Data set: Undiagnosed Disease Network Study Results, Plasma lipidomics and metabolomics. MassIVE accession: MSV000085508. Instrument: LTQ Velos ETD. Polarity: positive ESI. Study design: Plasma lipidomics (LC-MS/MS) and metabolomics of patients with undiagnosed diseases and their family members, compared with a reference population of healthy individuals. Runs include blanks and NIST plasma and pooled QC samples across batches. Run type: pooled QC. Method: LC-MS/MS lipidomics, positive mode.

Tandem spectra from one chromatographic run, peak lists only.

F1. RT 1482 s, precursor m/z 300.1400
strong (>30%): 283.224 168.059 212.164 265.171 161.065 284.084 223.160 152.171
medium (5-30%): 258.289 93.082 263.946 225.191 178.107 195.000

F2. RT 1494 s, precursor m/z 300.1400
strong (>30%): 255.298 283.265 258.317 245.159 179.139 271.981 218.097
medium (5-30%): 122.950 236.246 259.097 205.156 240.272 200.107 186.048

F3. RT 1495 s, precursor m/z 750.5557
strong (>30%): 750.554 732.638
medium (5-30%): 626.520 733.651 690.449 715.611 663.301 692.420 665.303 731.629 687.532 714.584 691.517 390.322

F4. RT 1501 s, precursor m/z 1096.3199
strong (>30%): 1077.927 1078.928 1035.852 1037.779 1036.864 1076.682
medium (5-30%): 981.070 1007.733 895.968 786.773 1079.761 1034.097 1048.489 1008.954

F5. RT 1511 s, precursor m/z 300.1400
strong (>30%): 282.238 283.189 265.172
medium (5-30%): 212.119 245.099 149.014 168.111 217.796 179.029 165.121 147.016 246.108 172.198 156.200

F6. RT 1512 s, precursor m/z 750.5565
strong (>30%): 732.598 433.338 733.630 715.580 432.303 692.199 690.570 663.395 626.629 390.328 731.517
medium (5-30%): 665.515 687.418 714.525

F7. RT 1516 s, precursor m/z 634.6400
strong (>30%): 265.272 264.269
medium (5-30%): 266.275 283.283 616.638 282.279 253.272 252.269 368.389 284.286 634.644
weak (<5%): 254.276 369.392 370.396

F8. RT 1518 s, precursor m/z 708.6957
strong (>30%): 650.477 632.484 690.558 691.607
medium (5-30%): 648.499 409.329 673.538 672.509 341.217 411.324 549.464 575.447 689.516 651.861

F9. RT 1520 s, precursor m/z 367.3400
strong (>30%): 159.035 145.033 147.040 241.175 133.014 219.165 255.218 173.099 187.137 227.186 273.285 161.078 213.123
medium (5-30%): 201.116

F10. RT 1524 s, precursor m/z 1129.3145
strong (>30%): 221.084 341.018 281.051 149.045 355.070 225.043 299.062 285.009 359.029
medium (5-30%): 267.000 356.072 357.067 147.066 342.018

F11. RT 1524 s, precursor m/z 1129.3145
strong (>30%): 221.084 281.051 149.045 341.018 355.070 225.043 299.061 359.029 356.071 285.009 342.016
medium (5-30%): 282.051 239.095 147.066

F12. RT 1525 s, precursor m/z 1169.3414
strong (>30%): 1151.945 1152.873 1110.937 965.885
medium (5-30%): 1100.197 1112.042 980.064 617.172 915.760 1109.926 1132.711 868.680 1085.026 1011.007

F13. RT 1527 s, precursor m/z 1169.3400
strong (>30%): 1150.946 1151.773 1123.926 1108.922 1084.700
medium (5-30%): 1134.909 1063.425 924.043 1140.281 1025.634 1152.797 1097.212 1113.834 1120.897

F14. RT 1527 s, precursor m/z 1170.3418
strong (>30%): 1112.026 1153.936 1154.949 920.621 1133.659 625.707 949.858
medium (5-30%): 810.839 1039.975 1098.092 727.521 890.461 1118.179 1134.775

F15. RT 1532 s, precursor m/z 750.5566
strong (>30%): 453.324 432.298 561.418 732.669 479.457 491.314 575.541 733.570 715.529 690.600
medium (5-30%): 731.824 390.215 451.338 392.251

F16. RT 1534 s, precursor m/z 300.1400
strong (>30%): 283.138 221.981
medium (5-30%): 245.224 240.015 201.173 241.184 154.002 214.268 177.182 139.042 259.120 138.077 254.240 265.721

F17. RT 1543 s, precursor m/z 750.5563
strong (>30%): 453.291 477.287 575.427 451.260 491.328
medium (5-30%): 561.371 549.457 733.553 465.272 563.430 479.327 589.476 715.541 535.334

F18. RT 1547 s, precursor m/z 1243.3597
strong (>30%): 1226.742 1225.808
medium (5-30%): 895.750 1179.917 1186.963 921.882 911.321 813.547 1156.798 1155.948 1181.812 1053.661 1038.891 1207.783

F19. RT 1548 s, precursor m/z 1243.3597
strong (>30%): 1225.845 1224.801
medium (5-30%): 895.709 1110.653 1183.755 1182.891 1129.981 1158.568
weak (<5%): 940.335 1181.733 1139.027 1157.651 899.887 921.656

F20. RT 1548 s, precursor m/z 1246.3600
strong (>30%): 1227.718 1228.709 925.695 1160.407 1199.637
medium (5-30%): 926.732 1165.657 1184.088 897.723 1172.318 1111.520 1072.318 1169.106 1058.848

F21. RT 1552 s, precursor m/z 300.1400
strong (>30%): 282.342 266.210 154.117 168.019 222.200 254.154 139.032 151.087
medium (5-30%): 136.904 139.853 269.083 226.183 258.089 177.217

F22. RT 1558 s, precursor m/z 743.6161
strong (>30%): 743.610 461.347 487.353
medium (5-30%): 599.480 725.469 473.249 571.456 489.347 515.379 543.437 491.282 713.445 465.382 577.500

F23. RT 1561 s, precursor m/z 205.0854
strong (>30%): 148.983
medium (5-30%): 105.073 104.126 145.091 163.070
weak (<5%): 109.002 164.012 187.047 188.103 71.995

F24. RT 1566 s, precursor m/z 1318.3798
strong (>30%): 1301.011 1301.938 1247.799 955.508 1259.819 1312.487 1261.642 1139.185 1234.786 1143.845 521.138 1232.082 1282.800
medium (5-30%): 892.617

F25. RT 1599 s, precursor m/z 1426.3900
strong (>30%): 429.002 355.019 340.939 355.970 430.013 503.124 430.971
medium (5-30%): 504.110 357.137 1408.349 324.943 326.900 505.017 577.062

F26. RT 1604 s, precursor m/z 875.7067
strong (>30%): 875.708 595.455 621.472
medium (5-30%): 593.502 597.478 573.476 596.445 622.484
weak (<5%): 599.501 623.466 575.506 619.463 858.702 857.789

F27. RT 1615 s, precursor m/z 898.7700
strong (>30%): 881.731
medium (5-30%): 601.496 599.497 603.509 600.509 602.521 880.931 598.494 863.711
weak (<5%): 597.514 624.524 625.577 577.496 576.543

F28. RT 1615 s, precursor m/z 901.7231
strong (>30%): 621.501 623.497 619.497
medium (5-30%): 622.532 645.491 597.521 620.498 624.475 601.534 599.547 647.485
weak (<5%): 883.732 595.471 884.737

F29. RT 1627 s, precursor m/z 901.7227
strong (>30%): 901.713 645.478 597.450
medium (5-30%): 621.460 599.488 619.475 646.472 598.458
weak (<5%): 647.483 622.496 575.494 623.494 884.798 577.506

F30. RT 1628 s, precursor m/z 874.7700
strong (>30%): 857.706 575.450 603.470 574.472 602.514 576.456 577.471
medium (5-30%): 601.500 573.460 839.689 856.904
weak (<5%): 600.530 604.475 605.531

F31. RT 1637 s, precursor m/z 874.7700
strong (>30%): 857.695 577.475
medium (5-30%): 601.472 576.491 600.498 575.477 839.640 574.489 578.503 579.486 603.483 599.501 856.846
weak (<5%): 602.489

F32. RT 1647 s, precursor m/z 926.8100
strong (>30%): 909.724
medium (5-30%): 908.702 653.519 652.482 626.494 627.497 578.495 604.523 605.528 603.495 579.483 577.487 576.490 602.534

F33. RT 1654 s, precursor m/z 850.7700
strong (>30%): 550.492 551.459 577.512 576.519 579.484 578.498 549.516 833.709
medium (5-30%): 605.524 575.546 604.525
weak (<5%): 603.518 552.406 553.532

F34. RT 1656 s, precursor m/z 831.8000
strong (>30%): 572.540 571.557 525.472 524.484
medium (5-30%): 570.534 523.526 575.487 814.771 549.523
weak (<5%): 577.518 603.533 813.772

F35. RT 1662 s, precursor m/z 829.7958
strong (>30%): 570.547 523.472
medium (5-30%): 225.221 272.297 95.085
weak (<5%): 109.101 123.117 121.101 135.117 299.258 254.286 97.101 111.117 137.132

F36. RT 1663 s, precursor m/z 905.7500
strong (>30%): 623.420 625.429
medium (5-30%): 621.418 603.453 601.441 649.450 887.678 624.445 599.395 604.487 605.461
weak (<5%): 626.414 888.655 606.462

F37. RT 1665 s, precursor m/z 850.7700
strong (>30%): 577.424 576.447 552.424 553.413 551.420
medium (5-30%): 550.408 579.413 575.424 578.431 833.596 549.454 605.422
weak (<5%): 604.463 815.626

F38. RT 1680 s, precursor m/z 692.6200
strong (>30%): 370.276 371.302 675.593 369.311
medium (5-30%): 674.651
weak (<5%): 436.420 255.125 465.527 249.257 656.709 676.548 305.221 289.246 561.583

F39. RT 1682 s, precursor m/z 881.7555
strong (>30%): 881.762 599.525 625.536
medium (5-30%): 577.525 600.507 603.541 626.538
weak (<5%): 580.566 581.554 579.573 607.617 578.547 606.597 605.575

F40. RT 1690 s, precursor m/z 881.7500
strong (>30%): 599.457 625.479
medium (5-30%): 597.498 577.491 601.490 603.502 600.450 626.468
weak (<5%): 579.507 580.505 581.513 578.497 606.530 607.526

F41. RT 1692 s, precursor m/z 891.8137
strong (>30%): 592.465 604.477 591.494
medium (5-30%): 603.494 874.677
weak (<5%): 618.479 578.478 617.403 577.470 594.525 873.831 593.438

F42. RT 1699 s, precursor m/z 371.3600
strong (>30%): 244.198 260.270 259.260 288.290 245.218 258.243 274.301 289.301 162.133 261.285 275.273 216.157 204.184 161.102

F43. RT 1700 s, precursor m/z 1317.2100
strong (>30%): 1299.030 1300.176 1228.080
medium (5-30%): 1184.847 1287.113 1271.184 515.406 678.502 976.748 1284.853 766.421 1256.945 1187.056 1275.174

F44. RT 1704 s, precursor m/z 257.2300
strong (>30%): 175.102 161.073 147.014 201.139 135.016 149.023
medium (5-30%): 120.990 187.095 215.089 95.023 132.999 163.037 173.151 107.062

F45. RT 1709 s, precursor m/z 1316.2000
strong (>30%): 1297.901 1298.828
medium (5-30%): 1183.931 1226.777 1257.285 993.891 1225.845 1258.723 1197.911 909.797
weak (<5%): 1053.990 1292.899 1299.438 1234.255

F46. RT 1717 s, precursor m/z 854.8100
strong (>30%): 581.509 580.558 552.522 553.482
medium (5-30%): 579.535 551.500
weak (<5%): 609.602 608.565

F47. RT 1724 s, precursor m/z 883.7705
strong (>30%): 627.534 599.495 601.509
medium (5-30%): 600.531 605.646 579.555 577.539 628.525 626.606 602.497
weak (<5%): 578.517 625.542 865.934 580.499

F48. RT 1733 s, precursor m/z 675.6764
strong (>30%): 306.248 305.245 307.251 371.356
medium (5-30%): 370.358 585.307 95.085 283.042 539.325 430.463 219.921 420.162 96.919 265.164

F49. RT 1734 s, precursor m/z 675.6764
strong (>30%): 306.254 305.298 369.323 307.374
medium (5-30%): 657.665 370.403 658.607 615.536 587.305
weak (<5%): 617.539 639.730 371.416 215.244 561.467

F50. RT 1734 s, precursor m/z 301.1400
strong (>30%): 301.143
weak (<5%): 240.232 189.162 147.118 109.101

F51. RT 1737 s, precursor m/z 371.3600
strong (>30%): 244.230 260.245 288.311 258.276 274.268 245.248 259.240 216.196 234.249 161.105 204.141 230.204 190.148 162.180

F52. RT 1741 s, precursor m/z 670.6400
strong (>30%): 303.295
medium (5-30%): 652.480 370.429 369.295 371.398 653.492 597.418 612.326 555.459 423.205 523.409 662.613 537.496
weak (<5%): 233.054

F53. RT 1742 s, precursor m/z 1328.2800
strong (>30%): 1262.860 1310.156 1269.716 1308.984 1283.387 923.794 1286.094 1298.061 1196.475 1030.759 1241.411 1281.988
medium (5-30%): 910.794 1104.984

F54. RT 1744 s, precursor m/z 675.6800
strong (>30%): 306.215 305.247 307.224
medium (5-30%): 657.641 370.346 369.364
weak (<5%): 617.405 544.103 308.078 658.581 559.349

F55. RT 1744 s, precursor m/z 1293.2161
strong (>30%): 1041.799 1276.358 1042.837 1039.936 1234.219 1275.548 1081.818
medium (5-30%): 1041.014 1082.738 1084.918 1108.598 1083.817 1059.812 1180.253

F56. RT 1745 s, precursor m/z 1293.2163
strong (>30%): 1041.677 1039.746 1275.239 1233.114 1081.944 1205.318 1257.221 1237.092 1203.064
medium (5-30%): 1189.114 1207.602 787.443 1161.533 515.313

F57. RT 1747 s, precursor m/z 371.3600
strong (>30%): 244.212 245.215 234.217 260.279 162.084 259.309 288.306 258.300 190.233 161.090 289.286 261.319 163.069 230.228

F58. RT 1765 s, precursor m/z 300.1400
strong (>30%): 283.215 282.078 254.209 114.106
medium (5-30%): 256.210 217.204 195.188 264.234 265.190 151.042 185.086 181.068 245.304 240.029

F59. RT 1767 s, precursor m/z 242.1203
strong (>30%): 181.965 224.132 225.100
medium (5-30%): 169.143 200.071 206.204 182.916 196.110 207.062 223.094 213.173 125.084 198.128 199.030

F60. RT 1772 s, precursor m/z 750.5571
strong (>30%): 732.614 733.505 692.424 665.244 614.412 690.431 704.651
medium (5-30%): 715.652 731.962 693.411 632.368 714.766 663.604 370.349

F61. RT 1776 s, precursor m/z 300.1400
strong (>30%): 282.275 283.312 242.005 240.304 245.074 211.191
medium (5-30%): 179.168 81.012 241.239 140.084 110.110 256.174 114.101 95.104

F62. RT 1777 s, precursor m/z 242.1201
strong (>30%): 181.954 224.183
medium (5-30%): 225.202 169.099 200.116 182.992 98.074 197.124 206.158 153.015
weak (<5%): 208.094 210.223 200.915 128.065

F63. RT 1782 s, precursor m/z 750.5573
strong (>30%): 731.922 732.756 665.225 690.344 692.454 733.577
medium (5-30%): 614.117 714.355 691.251 626.389 321.217 676.600 706.559 716.400

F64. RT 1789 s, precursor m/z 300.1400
strong (>30%): 283.177 282.241 227.126 114.101 169.007 240.102
medium (5-30%): 241.956 215.068 150.145 181.204 226.143 281.127 168.056 129.119

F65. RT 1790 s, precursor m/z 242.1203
strong (>30%): 224.105 182.053 200.011
medium (5-30%): 225.050 169.053 98.031 198.061 206.026 196.084 181.181 214.048 184.057 199.090 223.169

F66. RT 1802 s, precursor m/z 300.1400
strong (>30%): 283.177 282.218 245.185 224.880 239.916
medium (5-30%): 195.168 219.189 218.099 253.773 186.958 115.091 259.314 131.012 168.155

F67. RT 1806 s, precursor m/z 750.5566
strong (>30%): 750.566 732.434 665.279
medium (5-30%): 692.377 690.504 733.419 663.346 691.690 615.036 614.044 620.428 381.057 686.816 662.424

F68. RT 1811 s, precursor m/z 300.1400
strong (>30%): 281.997 283.215
medium (5-30%): 240.133 186.101 156.052 245.026 270.199 113.060 241.076 190.188 199.033 272.007 171.035 242.003

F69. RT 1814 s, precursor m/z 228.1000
strong (>30%): 210.098 168.014 211.142 170.040 186.881 186.197 182.071
medium (5-30%): 169.155 114.074 193.170 171.145 157.136 123.086 130.056

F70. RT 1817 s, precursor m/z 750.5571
strong (>30%): 732.428 690.365 692.380 665.317 614.979
medium (5-30%): 733.534 614.211 663.407 720.305 452.909 715.476 691.128 676.293 605.059

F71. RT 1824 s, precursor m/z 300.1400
strong (>30%): 265.291 282.220 283.172 258.158 200.236 211.205 281.104
medium (5-30%): 217.013 228.237 241.264 207.083 242.041 255.113 212.269

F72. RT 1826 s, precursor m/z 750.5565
strong (>30%): 750.554 732.451
medium (5-30%): 692.262 733.406 690.496 665.398 663.451 713.846 731.276 614.259 691.227 662.509 559.451 689.611

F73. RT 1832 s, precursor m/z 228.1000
strong (>30%): 210.103 211.182 170.038 192.188
medium (5-30%): 168.041 186.974 169.136 186.003 139.142 182.079 152.113 200.100 196.235 97.039

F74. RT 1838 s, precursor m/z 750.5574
strong (>30%): 303.196 732.589 691.932 665.174 733.460 690.408 663.324 731.830 692.788 676.379 626.560 715.586 614.180
medium (5-30%): 662.388

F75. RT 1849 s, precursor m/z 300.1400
strong (>30%): 283.300 282.228 229.243 223.202 240.189 83.100 217.209 259.301 227.150 254.310 242.257 215.155 271.260 200.219

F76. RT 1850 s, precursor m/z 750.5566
strong (>30%): 665.387 692.149 732.639 690.587 733.635 715.692 731.913 663.528 704.456 693.110 689.768 613.519 615.289
medium (5-30%): 662.596

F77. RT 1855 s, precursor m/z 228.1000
strong (>30%): 210.258 211.197 170.047 168.102 169.152 192.151 193.132
medium (5-30%): 187.022 184.224 114.017 158.192 139.095 151.984 90.060

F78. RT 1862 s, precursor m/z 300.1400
strong (>30%): 282.158 240.119 283.091 215.031 220.207
medium (5-30%): 245.053 227.228 164.009 228.194 241.032 195.210 265.020 263.789 186.042

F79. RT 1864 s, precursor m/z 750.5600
strong (>30%): 732.530 715.446 733.434 692.297 665.269 690.434 731.693 615.108 689.737
medium (5-30%): 614.070 714.180 676.442 633.106 663.405

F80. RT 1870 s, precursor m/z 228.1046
strong (>30%): 210.084 211.101 169.916 192.199 168.012 169.124 182.047 187.054
medium (5-30%): 193.110 140.152 186.139 138.130 209.001 175.144

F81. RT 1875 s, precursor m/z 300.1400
strong (>30%): 283.104 282.220 240.225 171.196 242.028 254.299
medium (5-30%): 257.995 158.957 245.176 153.084 206.926 107.949 272.101 264.798

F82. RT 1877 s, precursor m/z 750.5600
strong (>30%): 732.820 690.683 692.427 733.605 731.906
medium (5-30%): 614.341 665.459 663.386 615.261 691.766 714.943 618.621 626.638 693.342

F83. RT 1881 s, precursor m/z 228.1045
strong (>30%): 210.088 170.129 169.162 192.167 168.058
medium (5-30%): 140.099 182.092 193.115 170.955 186.134 139.049 165.134 197.932 133.123

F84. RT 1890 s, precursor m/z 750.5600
strong (>30%): 732.578 692.382 733.493 690.176 665.262 731.655 663.533 613.782
medium (5-30%): 715.580 691.173 636.062 714.663 618.232 520.329

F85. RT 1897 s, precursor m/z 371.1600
strong (>30%): 353.207 259.140 268.262 241.093 311.184 297.133 283.119 289.030
medium (5-30%): 313.267 129.003 146.993 158.902 122.970 244.210

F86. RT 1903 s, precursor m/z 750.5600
strong (>30%): 692.283 732.617 690.352 665.212 706.451 663.523 691.393 614.171 731.731
medium (5-30%): 715.622 693.353 733.536 446.422 714.875

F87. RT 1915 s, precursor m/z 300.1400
strong (>30%): 240.103 195.172 283.266 151.996 164.963 223.195 166.043
medium (5-30%): 245.082 179.108 202.998 257.129 241.293 247.115 98.088

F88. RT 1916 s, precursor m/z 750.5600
strong (>30%): 732.376 665.033 692.337 690.450 614.049 693.223 691.231 733.357
medium (5-30%): 689.450 687.218 714.420 626.512 506.406 560.188

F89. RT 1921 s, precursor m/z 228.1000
strong (>30%): 210.097 192.175 167.993 169.954 211.100 187.020
medium (5-30%): 182.052 169.036 193.067 186.235 158.052 128.073 142.097 196.120

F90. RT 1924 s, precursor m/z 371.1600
strong (>30%): 353.131 147.068 283.205 311.148 239.199
medium (5-30%): 289.082 297.068 355.128 325.244 241.070 129.068 158.933 209.086 255.178

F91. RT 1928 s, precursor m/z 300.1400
strong (>30%): 240.107 282.094 244.908 283.100
medium (5-30%): 152.936 242.187 163.121 259.031 236.178 215.133 168.032 221.885 120.955 211.117
